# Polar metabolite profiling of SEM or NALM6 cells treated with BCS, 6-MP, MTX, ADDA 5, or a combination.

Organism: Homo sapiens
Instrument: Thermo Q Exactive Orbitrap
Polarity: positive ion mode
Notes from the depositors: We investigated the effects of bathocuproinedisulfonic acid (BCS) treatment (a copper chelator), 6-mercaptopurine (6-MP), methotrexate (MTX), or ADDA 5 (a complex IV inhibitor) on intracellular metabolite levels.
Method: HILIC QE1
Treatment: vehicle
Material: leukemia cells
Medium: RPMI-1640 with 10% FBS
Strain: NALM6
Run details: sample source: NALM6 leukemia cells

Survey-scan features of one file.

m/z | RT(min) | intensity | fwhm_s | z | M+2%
113.023 | 9.34 | 2.8e5 | 26 | - | -
166.014 | 9.34 | 2.4e5 | 29 | - | -
302.086 | 9.34 | 2.1e5 | 19 | - | -
413.021 | 9.34 | 1.8e5 | 103 | - | -
420.097 | 9.34 | 1.4e5 | 14 | - | -
170.044 | 9.34 | 1.2e5 | 66 | - | -
163.071 | 9.34 | 1.2e5 | 31 | - | -
200.183 | 9.34 | 1.0e5 | 81 | - | -
360.091 | 9.34 | 9.6e4 | 13 | - | -
128.034 | 9.37 | 9.6e5 | 47 | - | -
294.081 | 9.37 | 8.9e5 | 10 | 1 | -
337.087 | 9.37 | 7.4e5 | 37 | - | -
609.091 | 9.37 | 6.8e5 | 13 | - | -
177.087 | 9.37 | 6.7e5 | 23 | - | -
202.071 | 9.37 | 6.0e5 | 26 | - | -
113.107 | 9.37 | 5.5e5 | 48 | - | -
630.070 | 9.37 | 5.5e5 | 13 | - | -
174.039 | 9.37 | 5.4e5 | 18 | - | -
428.083 | 9.37 | 5.3e5 | 14 | - | -
354.102 | 9.37 | 5.1e5 | 23 | - | -
386.119 | 9.37 | 5.1e5 | 16 | - | -
265.102 | 9.37 | 4.8e5 | 39 | - | -
276.071 | 9.37 | 4.7e5 | 29 | - | -
407.042 | 9.37 | 4.0e5 | 14 | - | -
324.092 | 9.37 | 3.9e5 | 23 | - | -
264.071 | 9.37 | 3.9e5 | 32 | - | -
308.097 | 9.37 | 3.8e5 | 16 | - | -
173.055 | 9.37 | 3.6e5 | 18 | - | -
446.093 | 9.37 | 3.6e5 | 14 | - | -
255.064 | 9.37 | 3.6e5 | 10 | - | -
146.044 | 9.37 | 3.5e5 | 39 | - | -
760.583 | 9.37 | 3.4e5 | 13 | 1 | -
276.118 | 9.37 | 3.4e5 | 13 | - | -
248.076 | 9.37 | 3.3e5 | 37 | - | -
391.134 | 9.37 | 3.1e5 | 16 | - | -
221.076 | 9.37 | 3.1e5 | 37 | - | -
463.118 | 9.37 | 3.1e5 | 10 | - | -
312.114 | 9.37 | 3.0e5 | 27 | - | -
289.102 | 9.37 | 3.0e5 | 24 | - | -
259.092 | 9.37 | 2.9e5 | 8 | - | -
238.092 | 9.37 | 2.9e5 | 21 | - | -
166.082 | 9.37 | 2.8e5 | 21 | - | -
234.060 | 9.37 | 2.8e5 | 21 | - | -
305.097 | 9.37 | 2.5e5 | 24 | - | -
358.097 | 9.37 | 2.3e5 | 21 | - | -
215.102 | 9.37 | 2.3e5 | 78 | - | -
320.061 | 9.37 | 2.3e5 | 26 | - | -
615.153 | 9.37 | 2.3e5 | 10 | - | -
324.058 | 9.37 | 2.2e5 | 8 | - | -
301.066 | 9.37 | 2.0e5 | 13 | - | -
384.093 | 9.37 | 1.9e5 | 19 | - | -
292.102 | 9.37 | 1.8e5 | 14 | - | -
444.043 | 9.37 | 1.8e5 | 13 | - | -
348.070 | 9.37 | 1.8e5 | 23 | - | -
427.087 | 9.37 | 1.8e5 | 8 | - | -
788.614 | 9.37 | 1.6e5 | 24 | - | -
189.087 | 9.37 | 1.5e5 | 47 | - | -
335.108 | 9.37 | 1.5e5 | 32 | - | -
85.028 | 9.37 | 1.5e5 | 18 | - | -
255.008 | 9.37 | 1.5e5 | 14 | - | -
426.123 | 9.37 | 1.5e5 | 24 | - | -
433.108 | 9.37 | 1.5e5 | 13 | - | -
287.087 | 9.37 | 1.5e5 | 35 | - | -
215.066 | 9.37 | 1.5e5 | 21 | - | -
188.055 | 9.37 | 1.4e5 | 39 | - | -
786.599 | 9.37 | 1.4e5 | 10 | - | -
361.086 | 9.37 | 1.3e5 | 53 | - | -
282.081 | 9.37 | 1.3e5 | 19 | - | -
347.108 | 9.37 | 1.3e5 | 19 | - | -
235.056 | 9.37 | 1.2e5 | 21 | - | -
461.206 | 9.37 | 1.2e5 | 31 | - | -
410.073 | 9.37 | 1.2e5 | 18 | - | -
294.129 | 9.37 | 1.2e5 | 10 | - | -
424.108 | 9.37 | 1.2e5 | 15 | - | -
374.118 | 9.37 | 1.2e5 | 18 | - | -
406.097 | 9.37 | 1.1e5 | 42 | - | -
169.977 | 9.37 | 1.1e5 | 11 | - | -
175.071 | 9.37 | 1.0e5 | 34 | - | -
290.240 | 9.37 | 1.0e5 | 79 | - | -
300.082 | 9.37 | 8.5e4 | 8 | - | -
259.056 | 9.37 | 8.2e4 | 11 | - | -
295.113 | 9.39 | 8.8e5 | 13 | - | -
340.087 | 9.39 | 7.8e5 | 11 | - | -
303.082 | 9.39 | 7.3e5 | 14 | - | -
260.076 | 9.39 | 7.3e5 | 26 | - | -
266.086 | 9.39 | 6.7e5 | 36 | - | -
338.119 | 9.39 | 6.3e5 | 16 | - | -
251.087 | 9.39 | 6.3e5 | 11 | - | -
384.077 | 9.39 | 6.2e5 | 11 | - | -
203.066 | 9.39 | 4.5e5 | 26 | - | -
368.082 | 9.39 | 4.0e5 | 31 | - | -
366.066 | 9.39 | 3.7e5 | 27 | - | -
235.092 | 9.39 | 3.5e5 | 14 | - | -
131.118 | 9.39 | 3.4e5 | 10 | - | -
268.102 | 9.39 | 3.3e5 | 34 | - | -
190.070 | 9.39 | 3.1e5 | 31 | - | -
218.065 | 9.39 | 3.1e5 | 18 | - | -
185.055 | 9.39 | 2.9e5 | 27 | - | -
403.118 | 9.39 | 2.8e5 | 27 | - | -
965.098 | 9.39 | 2.5e5 | 14 | - | -
